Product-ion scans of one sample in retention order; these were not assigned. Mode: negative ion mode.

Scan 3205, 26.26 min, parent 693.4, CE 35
365.2	33
407.2	59
529.2	999
530.2	297
531.3	36
571.3	218
572.3	64

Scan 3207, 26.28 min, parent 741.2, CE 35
255.0	95
271.0	180
273.0	51
299.9	999
300.9	558
301.9	61
325.0	56
343.1	168
373.1	45
465.2	47
475.0	239
476.1	61
547.1	45
591.0	428
592.2	83
609.1	769
610.0	214
723.0	66

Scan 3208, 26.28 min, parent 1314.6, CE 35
1268.3	999

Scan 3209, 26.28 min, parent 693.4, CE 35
407.2	50
529.3	999
530.2	310
531.2	39
571.2	238
572.3	62

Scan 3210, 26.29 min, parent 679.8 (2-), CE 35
656.6	999
657.7	31
658.7	33
1268.3	451
1269.3	177
1314.1	117
1315.0	49

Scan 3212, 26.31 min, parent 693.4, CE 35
365.3	31
407.1	48
529.2	999
530.2	320
531.2	36
571.2	200
572.2	64
583.3	37

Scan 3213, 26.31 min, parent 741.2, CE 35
255.1	113
271.1	204
272.1	54
298.9	82
300.0	999
301.0	529
302.1	78
343.0	230
475.0	196
547.2	78
573.1	60
591.0	405
592.2	125
593.2	55
609.1	756
610.2	269
611.1	47
723.1	123

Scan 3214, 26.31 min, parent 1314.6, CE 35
1268.2	999

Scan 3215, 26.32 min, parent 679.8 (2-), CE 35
633.0	42
655.9	32
656.6	999
657.7	35
658.6	35
1136.2	34
1268.3	432
1269.3	200
1313.9	168
1315.2	70

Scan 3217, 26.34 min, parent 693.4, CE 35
407.3	46
529.2	999
530.2	291
531.2	57
571.2	233
572.3	67

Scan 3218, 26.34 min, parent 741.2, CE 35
255.0	77
271.0	242
299.1	106
300.0	999
301.0	624
302.2	76
325.1	55
343.0	172
475.1	222
476.1	50
591.1	447
592.1	82
593.1	180
594.2	49
609.0	942
610.1	205
697.2	70
723.0	118

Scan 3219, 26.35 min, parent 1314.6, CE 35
1268.3	999

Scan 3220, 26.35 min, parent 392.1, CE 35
271.0	999
272.0	106

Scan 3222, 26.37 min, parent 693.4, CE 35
365.2	31
407.2	61
529.2	999
530.2	267
531.2	47
571.3	225
572.3	63
583.3	31

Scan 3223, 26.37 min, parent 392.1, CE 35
271.0	999
272.0	101

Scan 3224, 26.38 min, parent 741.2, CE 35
255.1	77
270.9	233
272.0	48
273.0	48
298.9	66
300.0	999
301.0	642
302.1	63
324.9	76
343.2	193
475.0	192
591.2	440
592.2	132
593.1	345
594.1	94
609.1	940
610.1	243
723.1	126

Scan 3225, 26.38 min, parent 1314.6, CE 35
1268.3	999

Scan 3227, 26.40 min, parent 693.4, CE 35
407.3	42
529.3	999
530.3	325
531.3	32
571.2	213
572.2	70
583.3	31

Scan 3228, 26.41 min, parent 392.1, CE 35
271.0	999
272.0	98

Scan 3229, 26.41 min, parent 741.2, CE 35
255.0	93
271.0	179
299.2	155
300.0	958
301.0	589
343.0	171
475.0	193
591.1	483
592.1	98
593.1	534
594.1	195
595.2	77
609.1	999
610.0	190
694.0	58
697.1	66
723.1	110
724.1	63

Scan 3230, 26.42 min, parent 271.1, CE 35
150.9	999
151.9	75
164.9	34
176.9	149

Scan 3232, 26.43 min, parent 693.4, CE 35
365.3	35
407.3	55
529.3	999
530.3	313
531.2	50
571.3	233
572.3	61
583.2	39

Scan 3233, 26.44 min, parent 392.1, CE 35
271.0	999
272.1	106

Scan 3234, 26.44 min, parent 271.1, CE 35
107.0	31
150.9	999
152.0	67
164.9	43
176.9	137

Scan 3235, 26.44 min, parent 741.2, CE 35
255.0	90
271.0	304
273.0	71
299.0	142
300.0	999
301.0	660
343.1	113
392.0	69
475.1	218
591.1	409
592.2	104
593.0	655
594.0	109
609.1	976
610.1	293
694.9	83
697.2	73
723.1	158

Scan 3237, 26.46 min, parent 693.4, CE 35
407.2	47
529.3	999
530.2	305
571.2	211
572.3	72

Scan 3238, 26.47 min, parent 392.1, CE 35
271.0	999
272.0	129

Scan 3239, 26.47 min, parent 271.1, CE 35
106.8	34
150.9	999
151.9	67
164.9	43
176.9	129

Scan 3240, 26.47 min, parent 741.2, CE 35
271.1	224
300.0	821
301.0	653
342.9	171
391.9	123
474.9	234
476.0	83
547.1	94
591.1	275
592.0	106
593.0	408
594.1	140
609.1	999
610.2	261
693.5	110
694.6	104
716.3	96
723.2	109

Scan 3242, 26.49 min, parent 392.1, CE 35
271.0	999
272.0	119

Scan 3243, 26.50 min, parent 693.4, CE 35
407.2	46
529.2	999
530.2	283
531.2	34
571.2	230
572.3	85
583.2	33

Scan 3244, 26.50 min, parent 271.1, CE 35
106.9	30
124.9	34
150.9	999
151.9	69
165.0	46
176.9	136

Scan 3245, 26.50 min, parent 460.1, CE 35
402.8	49
413.9	999

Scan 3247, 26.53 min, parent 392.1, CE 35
271.0	999
272.0	119

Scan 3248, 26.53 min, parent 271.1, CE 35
106.9	33
150.9	999
152.0	76
164.9	45
176.9	151

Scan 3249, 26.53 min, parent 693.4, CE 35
407.2	43
529.3	999
530.3	238
531.3	36
571.3	191
572.3	66
583.3	35

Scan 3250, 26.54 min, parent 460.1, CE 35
402.8	46
413.9	999

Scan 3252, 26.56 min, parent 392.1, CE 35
271.0	999
272.0	130

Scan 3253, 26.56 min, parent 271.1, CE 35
125.0	36
150.9	999
151.9	81
164.9	44
176.9	138

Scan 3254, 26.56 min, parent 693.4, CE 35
407.3	57
529.3	999
530.2	306
531.3	38
555.1	43
571.2	202
572.3	77

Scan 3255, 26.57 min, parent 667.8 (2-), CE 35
621.8	353
644.5	999
645.2	189
1244.4	32

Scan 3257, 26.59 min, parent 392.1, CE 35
271.0	999
272.0	117

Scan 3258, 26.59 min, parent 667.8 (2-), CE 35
621.8	327
643.9	50
644.6	999

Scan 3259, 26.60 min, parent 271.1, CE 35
150.9	999
152.0	80
176.9	140

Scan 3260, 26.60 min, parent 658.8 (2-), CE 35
599.3	933
635.7	999
1094.3	44
1226.3	177
1227.4	88

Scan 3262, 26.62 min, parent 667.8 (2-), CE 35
621.8	297
644.7	999

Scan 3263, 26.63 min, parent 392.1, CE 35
271.0	999
272.0	128

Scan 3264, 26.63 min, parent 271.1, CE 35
106.9	33
150.9	999
152.0	59
165.0	44
176.9	137

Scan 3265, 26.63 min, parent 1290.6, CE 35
675.1	108
784.1	64
1065.3	175
1094.4	69
1127.2	71
1137.5	89
1198.2	161
1218.8	74
1228.2	120
1243.0	132
1244.5	186
1247.9	143
1252.4	102
1268.5	999
1269.4	377
1270.4	769
1271.7	218
1273.5	223

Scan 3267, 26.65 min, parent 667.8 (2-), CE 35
621.8	305
644.6	999

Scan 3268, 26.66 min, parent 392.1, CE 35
271.0	999
272.0	100

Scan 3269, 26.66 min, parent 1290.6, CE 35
565.1	121
898.4	142
946.3	160
965.2	100
1013.9	118
1035.9	166
1066.2	92
1092.3	156
1094.5	208
1142.2	88
1218.9	103
1241.6	222
1243.2	186
1246.7	182
1251.9	112
1268.3	999
1269.3	143
1270.3	533

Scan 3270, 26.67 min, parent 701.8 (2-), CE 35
461.0	243
481.0	237
599.3	551
621.8	611
627.9	229
633.0	229
634.5	263
637.1	287
641.8	248
642.7	503
653.6	471
654.7	634
655.7	576
657.1	247
676.9	271
678.3	390
682.1	215
1244.4	999

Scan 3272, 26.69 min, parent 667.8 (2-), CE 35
621.8	306
644.0	32
644.7	999
1244.3	35

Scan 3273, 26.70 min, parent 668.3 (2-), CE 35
621.9	342
644.5	999
645.1	439

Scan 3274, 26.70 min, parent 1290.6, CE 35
676.0	92
689.3	122
858.7	139
903.3	116
1064.4	212
1066.3	95
1113.6	114
1126.2	91
1224.0	105
1225.3	146
1240.8	98
1242.4	999
1243.3	136
1250.3	132
1251.7	167
1268.3	651
1269.3	255
1271.4	181

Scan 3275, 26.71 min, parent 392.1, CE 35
271.1	999
272.0	130

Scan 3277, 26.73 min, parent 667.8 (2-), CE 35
621.8	310
644.5	999

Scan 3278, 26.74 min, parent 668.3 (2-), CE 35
621.6	262
622.4	139
644.5	999
645.2	530
1244.3	40

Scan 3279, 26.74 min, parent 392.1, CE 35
271.0	999
272.0	136

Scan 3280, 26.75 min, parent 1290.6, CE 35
689.2	238
690.5	118
733.5	199
861.4	119
862.5	136
910.1	168
1064.4	255
1068.4	126
1127.3	287
1198.0	144
1242.4	999
1243.7	417
1245.5	120
1255.7	122
1266.6	259
1268.5	592
1269.5	305
1270.4	704

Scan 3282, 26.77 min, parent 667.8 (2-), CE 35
621.8	314
644.0	53
644.6	999

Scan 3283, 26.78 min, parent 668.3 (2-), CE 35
621.7	164
622.3	108
644.7	999

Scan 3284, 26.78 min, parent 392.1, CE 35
271.0	999
272.0	135

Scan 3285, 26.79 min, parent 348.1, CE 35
207.0	999
208.0	41
290.9	271
304.0	998
305.1	67

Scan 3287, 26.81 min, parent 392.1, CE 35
271.1	999
272.1	138

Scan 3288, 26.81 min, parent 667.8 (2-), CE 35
621.8	293
644.7	999

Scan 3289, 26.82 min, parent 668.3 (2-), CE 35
621.7	164
622.3	99
644.7	999

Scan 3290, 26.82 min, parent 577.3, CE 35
178.9	64
254.0	42
271.0	32
272.1	38
288.1	37
306.0	999
340.8	324
433.1	32
530.5	83

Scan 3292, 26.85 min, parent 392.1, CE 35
271.1	999
272.0	144

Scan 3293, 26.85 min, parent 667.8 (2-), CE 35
620.0	34
621.6	230
622.3	71
644.6	999

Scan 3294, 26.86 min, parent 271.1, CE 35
106.9	32
150.8	999
151.8	71
164.9	40
177.0	141

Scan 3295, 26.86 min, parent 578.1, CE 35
178.9	60
254.0	51
271.0	140
272.1	52
306.0	999
307.1	104
340.8	243
530.7	47

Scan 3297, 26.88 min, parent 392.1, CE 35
271.0	999
272.1	142
